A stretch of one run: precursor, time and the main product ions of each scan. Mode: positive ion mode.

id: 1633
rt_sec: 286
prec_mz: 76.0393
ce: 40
mz;Intensity
53.796;361
56.757;415
58.065;1000

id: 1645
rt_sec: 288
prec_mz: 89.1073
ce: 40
mz;Intensity
55.888;38
65.388;33
72.081;1000
80.300;37

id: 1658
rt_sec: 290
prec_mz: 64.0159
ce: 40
mz;Intensity
62.674;1000

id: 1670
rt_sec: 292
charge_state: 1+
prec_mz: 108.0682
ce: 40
mz;Intensity
56.798;863
57.055;925
67.398;947
88.838;1000
105.273;984

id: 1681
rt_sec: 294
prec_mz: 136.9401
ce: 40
mz;Intensity
50.043;836
68.428;815
70.215;958
70.284;882
88.447;1000
101.580;958
104.663;878
107.769;842
132.376;870

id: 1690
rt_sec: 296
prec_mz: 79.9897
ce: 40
mz;Intensity
53.022;1000
67.139;820

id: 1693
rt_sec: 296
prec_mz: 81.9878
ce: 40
mz;Intensity
54.034;438
55.037;1000
64.049;281
64.925;308

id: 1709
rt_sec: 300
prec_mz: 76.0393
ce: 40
mz;Intensity
54.746;951
60.124;1000
61.498;812
67.847;854
72.760;928

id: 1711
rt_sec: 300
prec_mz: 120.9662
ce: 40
mz;Intensity
56.651;862
58.859;892
89.194;1000

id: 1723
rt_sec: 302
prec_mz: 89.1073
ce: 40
mz;Intensity
51.521;37
57.819;49
58.872;43
59.608;38
60.200;43
72.081;1000
76.224;45
80.466;52
84.911;47

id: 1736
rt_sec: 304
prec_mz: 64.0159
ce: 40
mz;Intensity
52.225;943
58.542;954
58.728;1000

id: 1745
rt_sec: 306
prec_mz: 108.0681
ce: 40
mz;Intensity
57.134;804
63.883;816
71.521;860
73.629;797
75.753;875
76.132;952
84.911;1000

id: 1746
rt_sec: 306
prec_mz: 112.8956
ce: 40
mz;Intensity
82.061;126
85.076;175
112.896;1000

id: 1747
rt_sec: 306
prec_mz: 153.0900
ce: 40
mz;Intensity
57.790;21
59.061;1000
96.470;23
111.693;22
131.194;21
135.312;24
135.409;23

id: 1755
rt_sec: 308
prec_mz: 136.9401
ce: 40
mz;Intensity
80.085;1000
118.857;955

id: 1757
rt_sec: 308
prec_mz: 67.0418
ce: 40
mz;Intensity
52.517;599
67.042;1000

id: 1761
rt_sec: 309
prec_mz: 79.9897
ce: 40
mz;Intensity
55.406;841
73.299;1000

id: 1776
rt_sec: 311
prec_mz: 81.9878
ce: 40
mz;Intensity
50.578;360
55.037;1000
58.634;354
61.490;367
75.414;383
79.805;423

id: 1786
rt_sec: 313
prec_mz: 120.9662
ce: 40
mz;Intensity
59.297;730
66.615;856
72.188;885
76.659;926
115.622;1000

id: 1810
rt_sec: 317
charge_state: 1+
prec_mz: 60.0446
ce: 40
mz;Intensity
50.752;805
51.388;869
53.712;854
56.267;984
57.615;1000

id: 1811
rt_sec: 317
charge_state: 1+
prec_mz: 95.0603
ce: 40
mz;Intensity
51.066;39
54.034;1000
57.822;38
61.350;45
71.431;49
79.640;49
84.697;40
86.372;42
95.060;70

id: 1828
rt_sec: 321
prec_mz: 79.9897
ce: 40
mz;Intensity
53.212;939
66.829;1000

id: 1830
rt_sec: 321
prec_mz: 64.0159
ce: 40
mz;Intensity
62.990;1000

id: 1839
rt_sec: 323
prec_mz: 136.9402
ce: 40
mz;Intensity
67.949;921
107.032;1000

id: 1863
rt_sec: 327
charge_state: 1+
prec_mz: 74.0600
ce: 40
mz;Intensity
58.065;1000

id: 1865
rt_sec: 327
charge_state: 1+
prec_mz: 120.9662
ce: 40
mz;Intensity
56.412;907
64.165;835
71.674;853
84.104;1000
104.081;974

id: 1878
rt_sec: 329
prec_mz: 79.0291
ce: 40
mz;Intensity
52.019;1000
79.029;144

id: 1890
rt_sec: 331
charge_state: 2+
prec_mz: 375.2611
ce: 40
mz;Intensity
55.054;26
58.065;22
72.081;102
73.065;21
81.070;29
83.049;1000
87.044;31
88.075;36
98.096;96
100.075;25
113.060;38
115.075;46
116.071;129
116.107;261
158.117;286
186.149;25

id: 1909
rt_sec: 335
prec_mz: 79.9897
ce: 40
mz;Intensity
53.229;841
54.115;1000
55.750;907
62.327;769
71.876;941

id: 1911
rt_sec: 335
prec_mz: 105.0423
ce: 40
mz;Intensity
58.195;437
58.556;543
64.016;1000
73.292;590
99.478;530

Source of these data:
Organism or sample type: Homo sapiens
Mass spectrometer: Thermo Q Exactive Plus Orbitrap
Preparation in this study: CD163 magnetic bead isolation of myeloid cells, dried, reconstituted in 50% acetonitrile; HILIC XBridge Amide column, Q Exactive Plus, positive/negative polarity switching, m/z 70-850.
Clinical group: glioblastoma
Material: tumor-infiltrating myeloid cells
This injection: chromatography: HILIC; Water''s Xbridge amide (100 x 3mm, 3.5 um); treatment: Tumor
Data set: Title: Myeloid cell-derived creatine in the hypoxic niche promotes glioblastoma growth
